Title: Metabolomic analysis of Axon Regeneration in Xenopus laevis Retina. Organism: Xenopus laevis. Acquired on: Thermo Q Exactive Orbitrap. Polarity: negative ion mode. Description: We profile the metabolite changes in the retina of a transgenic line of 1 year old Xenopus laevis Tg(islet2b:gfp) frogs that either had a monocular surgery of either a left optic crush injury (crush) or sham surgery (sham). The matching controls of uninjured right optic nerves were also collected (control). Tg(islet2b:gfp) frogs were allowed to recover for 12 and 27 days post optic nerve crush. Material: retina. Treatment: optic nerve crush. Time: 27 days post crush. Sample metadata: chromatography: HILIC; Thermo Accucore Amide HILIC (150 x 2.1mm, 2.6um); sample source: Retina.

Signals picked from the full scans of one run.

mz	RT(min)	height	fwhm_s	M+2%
170.8702	1.04	3.0e4	4	-
123.9011	1.04	2.9e4	3	-
190.0036	1.04	2.5e4	5	-
219.0906	1.04	2.5e4	5	-
309.9586	1.04	2.5e4	5	-
423.2078	1.04	2.4e4	4	-
433.2364	1.04	2.4e4	5	-
131.0354	1.04	2.4e4	4	-
115.0026	1.04	2.2e4	4	-
287.1517	1.04	2.1e4	4	-
318.0875	1.04	2.0e4	4	-
231.9317	1.04	2.0e4	4	-
172.8672	1.04	1.9e4	4	-
277.1309	1.04	1.9e4	4	-
152.9246	1.04	1.9e4	19	-
158.0716	1.04	1.8e4	4	-
126.9041	1.04	1.8e4	4	-
312.9731	1.04	1.8e4	24	-
241.7579	1.04	1.7e4	5	-
595.3261	1.04	1.7e4	14	-
144.9225	1.04	1.7e4	6	-
171.8312	1.04	1.7e4	6	-
117.0196	1.04	1.7e4	5	-
263.1154	1.04	1.7e4	4	-
223.7986	1.04	1.6e4	4	-
258.0467	1.04	1.6e4	9	-
419.2207	1.04	1.6e4	4	-
258.8191	1.04	1.5e4	7	-
249.0995	1.04	1.5e4	5	-
254.0125	1.04	1.4e4	4	-
279.0561	1.04	1.4e4	5	-
395.1761	1.04	1.4e4	9	-
387.2311	1.04	1.4e4	5	-
222.8112	1.04	1.4e4	5	-
256.8223	1.04	1.4e4	7	-
94.9239	1.04	1.3e4	5	-
170.0714	1.04	1.3e4	3	-
236.0807	1.04	1.3e4	5	-
405.2048	1.04	1.3e4	7	-
252.0144	1.04	1.3e4	4	-
